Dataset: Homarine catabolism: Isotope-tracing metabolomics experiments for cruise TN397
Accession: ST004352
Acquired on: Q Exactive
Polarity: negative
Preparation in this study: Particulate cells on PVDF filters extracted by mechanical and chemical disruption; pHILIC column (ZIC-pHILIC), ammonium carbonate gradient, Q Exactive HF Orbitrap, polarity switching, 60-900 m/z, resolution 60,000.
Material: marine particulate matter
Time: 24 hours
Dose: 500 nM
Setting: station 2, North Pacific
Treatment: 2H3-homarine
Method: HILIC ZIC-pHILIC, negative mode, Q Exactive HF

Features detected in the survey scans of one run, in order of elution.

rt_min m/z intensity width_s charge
11.19 121.040 1.5e5 28 -
11.19 145.013 9.3e4 8 -
11.21 61.001 3.2e5 13 -
11.21 191.056 1.7e5 13 -
11.21 236.114 7.8e4 12 -
11.21 160.062 6.2e4 29 -
11.21 151.062 5.4e4 15 -
11.21 117.091 5.0e4 45 -
11.21 157.011 4.8e4 28 -
11.21 93.045 4.7e4 12 -
11.21 115.014 4.4e4 20 -
11.21 126.030 4.3e4 18 -
11.22 250.130 9.3e4 12 -
11.24 72.992 1.7e5 16 -
11.24 147.029 6.9e4 13 -
11.25 122.035 2.8e5 12 -
11.25 286.107 1.4e5 10 -
11.25 140.965 7.1e4 25 -
11.25 138.030 6.6e4 42 -
11.25 116.006 5.3e4 9 -
11.27 178.037 1.1e5 11 -
11.27 213.074 9.8e4 12 -
11.27 214.081 8.2e4 27 -
11.28 61.018 2.4e5 6 -
11.28 116.034 5.6e4 30 -
11.30 237.062 6.2e4 13 -
11.30 115.050 5.5e4 10 -
11.30 95.060 4.4e4 44 -
11.31 280.104 3.1e5 12 1
11.31 214.081 9.2e4 16 -
11.31 82.960 5.5e4 55 -
11.31 103.039 4.2e4 46 -
11.33 131.045 1.4e5 4 -
11.33 99.008 5.4e4 12 -
11.36 88.039 3.7e5 9 -
11.36 61.037 6.0e4 5 -
11.36 137.046 4.7e4 22 -
11.38 114.019 1.7e5 42 -
11.38 151.039 4.1e4 36 -
11.39 131.045 4.4e5 4 -
11.39 195.051 3.9e5 10 1
11.39 127.050 1.7e5 12 -
11.39 167.043 4.8e4 6 -
11.41 96.056 1.4e5 40 -
11.41 128.034 1.2e5 17 -
11.41 185.041 5.9e4 11 -
11.41 287.125 5.1e4 11 -
11.41 141.030 5.0e4 24 -
11.41 155.035 4.3e4 24 -
11.42 115.029 5.8e4 25 -
11.42 319.027 5.4e4 10 -
11.42 151.051 4.9e4 34 -
11.42 159.030 4.7e4 18 -
11.44 113.035 1.4e5 15 -
11.44 61.027 7.8e4 12 -
11.45 115.039 2.9e5 15 -
11.45 331.115 1.6e5 10 -
11.45 129.055 8.7e4 11 -
11.45 118.050 6.8e4 9 -
11.45 168.015 4.7e4 7 -
11.47 146.075 7.7e4 10 -
11.47 101.079 5.2e4 7 -
11.47 205.072 4.8e4 11 -
11.47 135.019 4.2e4 7 -
11.48 243.099 2.3e5 13 -
11.48 145.069 1.8e5 9 -
11.48 156.056 5.2e4 56 -
11.50 173.045 3.0e5 11 -
11.50 191.093 5.3e4 17 -
11.50 99.044 4.4e4 33 -
11.50 179.057 4.3e4 16 -
11.51 100.985 1.2e5 79 -
11.51 213.074 8.6e4 7 -
11.51 96.959 7.0e4 9 -
11.51 117.020 5.5e4 6 -
11.51 158.072 5.5e4 31 -
11.53 132.983 1.6e5 18 -
11.53 138.032 1.0e5 6 -
11.53 219.051 8.9e4 7 -
11.53 199.170 4.2e4 16 -
11.53 215.056 4.1e4 8 -
11.54 71.013 3.9e5 13 -
11.54 78.958 8.0e4 15 -
11.56 215.033 7.8e4 15 -
11.56 113.023 4.4e4 41 -
11.56 116.079 4.2e4 7 -
11.59 256.096 2.1e5 12 -
11.59 242.080 9.9e4 11 -
11.61 197.022 1.8e5 13 -
11.61 292.073 1.4e5 11 -
11.61 214.081 9.4e4 16 -
11.61 135.970 6.1e4 32 -
11.61 294.070 5.1e4 11 -
11.61 143.035 4.8e4 24 -
11.64 175.062 2.3e5 18 -
11.64 146.072 1.9e5 18 -
11.64 160.051 1.3e5 16 -
11.64 202.073 1.1e5 18 -
11.64 61.027 9.8e4 11 -
11.64 183.067 7.6e4 41 -
11.64 99.008 5.8e4 6 -
11.64 121.059 5.6e4 9 -
11.64 196.063 4.9e4 18 -
11.65 130.040 4.4e5 9 -
11.65 133.051 4.0e5 5 -
11.65 122.035 3.7e5 21 -
11.65 171.067 3.5e5 18 -
11.65 90.009 3.4e5 14 -
11.65 157.051 3.0e5 15 -
11.65 76.987 2.3e5 8 -
11.65 147.067 2.1e5 22 -
11.65 144.056 1.7e5 31 -
11.65 172.062 1.5e5 15 -
11.65 119.024 1.3e5 5 -
11.65 108.056 1.3e5 60 -
11.65 133.040 1.2e5 14 -
11.65 146.035 1.0e5 34 -
11.65 190.073 1.0e5 38 -
11.65 164.046 9.8e4 5 -
11.65 120.019 8.4e4 43 -
11.65 166.062 8.4e4 33 -
11.65 158.047 8.3e4 25 -
11.65 216.089 8.0e4 53 -
11.65 117.045 7.9e4 16 -
11.65 164.082 7.9e4 29 -
11.65 226.049 7.3e4 14 -
11.65 137.046 6.7e4 7 -
11.65 174.078 6.5e4 17 -
11.65 191.093 6.3e4 7 -
11.65 169.051 4.8e4 18 -
11.65 94.962 4.4e4 9 -
11.67 134.960 2.1e5 24 -
11.67 61.036 1.0e5 24 -
11.67 174.067 6.3e4 21 -
11.67 211.931 5.3e4 16 -
11.67 204.089 5.1e4 47 -
11.67 158.072 4.4e4 15 -
11.68 210.931 4.2e5 18 -
11.68 77.968 1.1e5 10 -
11.68 235.953 9.0e4 12 -
11.68 156.943 8.1e4 16 -
11.68 117.020 6.3e4 4 -
11.70 173.957 3.7e5 18 1
11.70 96.984 1.9e5 27 -
11.70 278.001 1.1e5 6 -
11.70 237.124 1.0e5 51 -
11.70 201.078 7.4e4 33 -
11.70 210.078 7.1e4 34 -
11.70 93.045 4.4e4 25 -
11.71 310.902 2.3e5 9 1
11.71 61.998 1.2e5 72 -
11.71 292.892 1.1e5 13 -
11.71 288.909 1.0e5 13 -
11.71 155.946 1.0e5 19 -
11.71 130.956 9.0e4 8 -
11.71 152.970 8.2e4 14 -
11.71 170.996 7.0e4 42 -
11.71 234.921 4.7e4 6 -
11.71 287.912 4.5e4 6 -
11.73 232.925 4.0e5 11 -
11.73 174.954 2.4e5 16 -
11.73 61.115 2.2e5 20 -
11.73 78.966 7.1e4 25 -
11.73 211.074 5.3e4 12 -
11.73 212.938 4.7e4 20 -
11.74 116.928 2.4e5 63 -
11.74 209.934 1.2e5 16 -
11.74 68.024 5.0e4 6 -
11.74 61.043 4.8e4 7 -
11.74 165.041 4.3e4 6 -
11.76 286.912 2.6e5 14 -
11.76 194.906 1.9e5 27 -
11.76 233.924 6.6e4 16 -
11.77 61.007 6.4e4 12 -
11.77 85.040 5.3e4 12 -
11.79 200.057 4.3e4 6 -
11.80 259.041 7.2e4 13 -
11.80 157.011 5.0e4 27 -
11.82 161.045 1.2e5 37 -
11.82 161.083 9.6e4 27 -
11.82 152.046 9.2e4 36 -
11.82 185.083 8.8e4 35 -
11.82 228.089 7.1e4 15 -
11.82 94.040 6.1e4 25 -
11.82 79.029 4.6e4 12 -
11.83 346.056 2.9e5 16 -
11.83 255.233 1.7e5 89 -
11.83 189.078 1.5e5 16 -
11.83 61.004 8.8e4 10 -
11.83 164.071 5.6e4 13 -
11.86 135.944 2.0e5 19 -
11.86 214.080 7.7e4 26 -
11.88 82.960 5.8e4 9 -
11.88 115.029 5.7e4 18 -
11.88 159.030 4.6e4 13 -
11.91 61.115 2.3e5 16 -
11.91 129.091 1.4e5 77 -
11.94 188.056 2.2e5 14 -
11.96 130.040 4.1e5 11 -
11.96 121.051 4.1e5 70 -
